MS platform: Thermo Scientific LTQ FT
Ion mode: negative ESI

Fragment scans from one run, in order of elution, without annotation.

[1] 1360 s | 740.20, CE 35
strong (>30%): 305.98
medium (5-30%): 716.47 306.99 433.06 692.90 272.14 717.10 254.07
weak (<5%): 693.79 288.05 721.81 609.11 715.60

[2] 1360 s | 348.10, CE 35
strong (>30%): 206.94 303.99
medium (5-30%): 290.81 304.92
weak (<5%): 208.10 278.95

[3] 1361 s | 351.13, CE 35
strong (>30%): 248.96 332.96
medium (5-30%): 267.03 292.85 297.08 250.07 112.95 231.02 334.07 306.04 209.01 271.03
weak (<5%): 305.25 175.05 291.48 298.06 101.00 268.07 294.91 315.12

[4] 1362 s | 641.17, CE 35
strong (>30%): 594.69 433.09 475.04
medium (5-30%): 595.90 597.00 476.03 271.00
weak (<5%): 598.08 461.03 477.01 554.05 479.08

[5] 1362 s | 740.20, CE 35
strong (>30%): 306.01
medium (5-30%): 716.67 694.02 307.07 433.08 692.71 272.06
weak (<5%): 254.04 715.67 288.16 610.94 721.79 609.18 434.19 270.92

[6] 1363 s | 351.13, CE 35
strong (>30%): 249.01 332.94
medium (5-30%): 267.06 296.99 292.91 113.02 249.99 231.01 334.09 306.05 209.08
weak (<5%): 270.95 290.99 174.93 298.04 305.23 291.84 315.05 101.05 294.78

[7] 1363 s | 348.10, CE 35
strong (>30%): 303.96 206.95
medium (5-30%): 290.83 305.12
weak (<5%): 207.88 278.89

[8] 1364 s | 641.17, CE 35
strong (>30%): 594.76 433.12 475.04 595.86
medium (5-30%): 594.14 597.00 476.03 271.01 461.08
weak (<5%): 598.01 477.09 479.16

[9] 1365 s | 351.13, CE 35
strong (>30%): 249.00 333.01
medium (5-30%): 267.00 292.84 296.95 230.99 112.93 250.08 306.08 209.13 334.06 270.97
weak (<5%): 291.11 297.90 174.98 307.13 315.00 101.01 291.97 268.11 305.07

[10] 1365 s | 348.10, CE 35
strong (>30%): 304.00 207.02
medium (5-30%): 290.88 305.08
weak (<5%): 208.11 278.88

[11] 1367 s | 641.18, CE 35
strong (>30%): 594.73 433.05 475.02 595.84
medium (5-30%): 596.99 476.04 461.10 271.06 594.05 598.20
weak (<5%): 477.02 479.14 553.97 272.13 462.09

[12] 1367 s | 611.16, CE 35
strong (>30%): 449.02
medium (5-30%): 450.09 287.06
weak (<5%): 447.11 565.06

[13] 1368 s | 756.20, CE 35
strong (>30%): 306.03
medium (5-30%): 449.12 433.19 708.90 626.96 594.99 307.06 593.08 450.04 254.09 709.94
weak (<5%): 592.05 271.98 710.92 628.21 288.00 271.02 483.04 708.10 737.12 731.98

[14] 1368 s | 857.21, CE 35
strong (>30%): 813.07
medium (5-30%): 814.07 693.24
weak (<5%): 694.22

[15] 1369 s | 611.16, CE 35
strong (>30%): 449.02
medium (5-30%): 449.97 287.05
weak (<5%): 446.99 565.08

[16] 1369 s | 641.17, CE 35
strong (>30%): 594.78 432.99 474.98 595.91
medium (5-30%): 597.02 594.12 476.02 461.04 271.11 479.16 598.18
weak (<5%): 477.17 553.97 462.04 299.11 623.34

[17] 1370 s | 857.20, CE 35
strong (>30%): 813.03
medium (5-30%): 814.05 693.25
weak (<5%): 694.21

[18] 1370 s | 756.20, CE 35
strong (>30%): 306.10
medium (5-30%): 433.04 449.02 709.04 595.09 593.03 710.04 627.10 307.02 450.17 591.99 708.30 594.33 710.94
weak (<5%): 272.11 731.70 271.21 633.89 628.00 712.30 549.34 713.15 732.70 737.37 288.04

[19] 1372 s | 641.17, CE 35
strong (>30%): 594.84 474.99 433.00 595.88 596.99
medium (5-30%): 594.23 461.13 271.04 476.09 598.08 479.20 477.09
weak (<5%): 462.10 623.22 272.02 299.17

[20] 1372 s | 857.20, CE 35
strong (>30%): 813.06
medium (5-30%): 814.14 693.25 694.24

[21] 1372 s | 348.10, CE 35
strong (>30%): 303.99 206.95
medium (5-30%): 290.87
weak (<5%): 305.11 208.05 278.94

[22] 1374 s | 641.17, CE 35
strong (>30%): 594.66 475.02 433.07 595.87 596.99
medium (5-30%): 475.99 271.00 461.14 598.02 477.07
weak (<5%): 479.00 553.62 592.91

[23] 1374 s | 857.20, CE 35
strong (>30%): 813.03
medium (5-30%): 814.09 693.29 694.30
weak (<5%): 811.09 695.31

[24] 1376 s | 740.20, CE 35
strong (>30%): 716.80 306.02 693.87
medium (5-30%): 716.04 692.84 307.08 254.02 272.00
weak (<5%): 288.05 578.02 721.92 694.93

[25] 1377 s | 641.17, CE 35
strong (>30%): 475.01 595.85 594.78 433.08 597.02
medium (5-30%): 476.06 271.13 594.10 597.93 461.02 553.92
weak (<5%): 477.09 623.23 624.18 272.17 552.03 479.19

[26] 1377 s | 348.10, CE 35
strong (>30%): 303.97 206.99
medium (5-30%): 290.93
weak (<5%): 304.99 207.96

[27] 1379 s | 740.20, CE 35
strong (>30%): 305.95 716.74
medium (5-30%): 693.89 306.96 692.93 272.09 254.05
weak (<5%): 715.61 288.03 717.59 721.94 577.99

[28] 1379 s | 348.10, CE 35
strong (>30%): 207.01 303.97
medium (5-30%): 290.85 305.08
weak (<5%): 208.12 278.86

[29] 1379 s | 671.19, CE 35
strong (>30%): 463.05 624.63
medium (5-30%): 506.89
weak (<5%): 623.35 449.13 626.89 651.13 593.12 450.21 625.83

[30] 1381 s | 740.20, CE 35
strong (>30%): 306.03
medium (5-30%): 716.64 693.93 307.01 271.96 254.07
weak (<5%): 692.95 287.91

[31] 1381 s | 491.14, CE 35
strong (>30%): 292.90 444.60
medium (5-30%): 293.91
weak (<5%): 445.90 412.93 447.13

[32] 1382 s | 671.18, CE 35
strong (>30%): 463.02 624.55
weak (<5%): 448.93 625.35 626.17 507.09 627.08 593.25 623.01 505.14

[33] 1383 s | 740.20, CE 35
strong (>30%): 305.97
medium (5-30%): 716.76 307.06 693.91 272.04
weak (<5%): 254.03 287.96 722.08 692.92 578.07 610.91

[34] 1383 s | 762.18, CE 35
strong (>30%): 327.99
medium (5-30%): 329.06
weak (<5%): 293.96 252.99

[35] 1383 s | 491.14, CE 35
strong (>30%): 292.96 444.65
medium (5-30%): 294.10 413.11
weak (<5%): 445.74

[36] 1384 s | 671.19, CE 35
strong (>30%): 463.10 624.71
medium (5-30%): 623.88
weak (<5%): 627.43 506.53 625.64

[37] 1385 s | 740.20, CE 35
strong (>30%): 305.99
medium (5-30%): 307.00 716.52 272.02 693.96 717.16
weak (<5%): 254.02 288.04 578.02 692.86

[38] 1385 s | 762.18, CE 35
strong (>30%): 327.95
medium (5-30%): 329.01
weak (<5%): 294.25

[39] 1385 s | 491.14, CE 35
strong (>30%): 292.94 444.66
medium (5-30%): 294.09
weak (<5%): 443.95 445.63 413.03

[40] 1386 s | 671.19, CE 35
strong (>30%): 463.09 624.68
medium (5-30%): 624.02
weak (<5%): 506.98 627.14 450.04 592.97 433.14 652.23

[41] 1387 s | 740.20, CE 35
strong (>30%): 305.98
medium (5-30%): 716.71 307.00 693.87 272.05
weak (<5%): 253.99 721.89 288.01 577.99 433.00

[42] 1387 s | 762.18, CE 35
strong (>30%): 328.03
medium (5-30%): 328.99
weak (<5%): 294.09

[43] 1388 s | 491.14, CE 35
strong (>30%): 292.97 444.63
medium (5-30%): 294.11 445.74 413.07

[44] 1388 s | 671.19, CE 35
strong (>30%): 463.02 624.67
weak (<5%): 507.10 623.52 449.18 627.39

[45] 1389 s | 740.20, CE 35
strong (>30%): 305.95
medium (5-30%): 716.76 307.00 693.82 253.92
weak (<5%): 433.15 272.05 692.92 288.03 721.82

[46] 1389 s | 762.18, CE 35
strong (>30%): 327.98
medium (5-30%): 329.15
weak (<5%): 294.13 253.00

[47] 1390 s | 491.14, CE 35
strong (>30%): 292.99 444.65
weak (<5%): 413.08 294.03 445.87 443.96

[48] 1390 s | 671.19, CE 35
strong (>30%): 463.04 624.87
medium (5-30%): 624.25
weak (<5%): 507.04 450.21 320.67 448.97

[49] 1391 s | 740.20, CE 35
strong (>30%): 305.97
medium (5-30%): 716.50 717.21 693.97 433.09 307.08 253.93 692.85
weak (<5%): 272.07 288.10 721.84

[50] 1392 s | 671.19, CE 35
strong (>30%): 463.01 624.68
medium (5-30%): 624.02
weak (<5%): 448.99 507.06 508.03 627.06 450.16

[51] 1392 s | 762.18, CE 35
strong (>30%): 327.96
medium (5-30%): 328.98
weak (<5%): 294.00 714.86 715.78 552.91 716.94
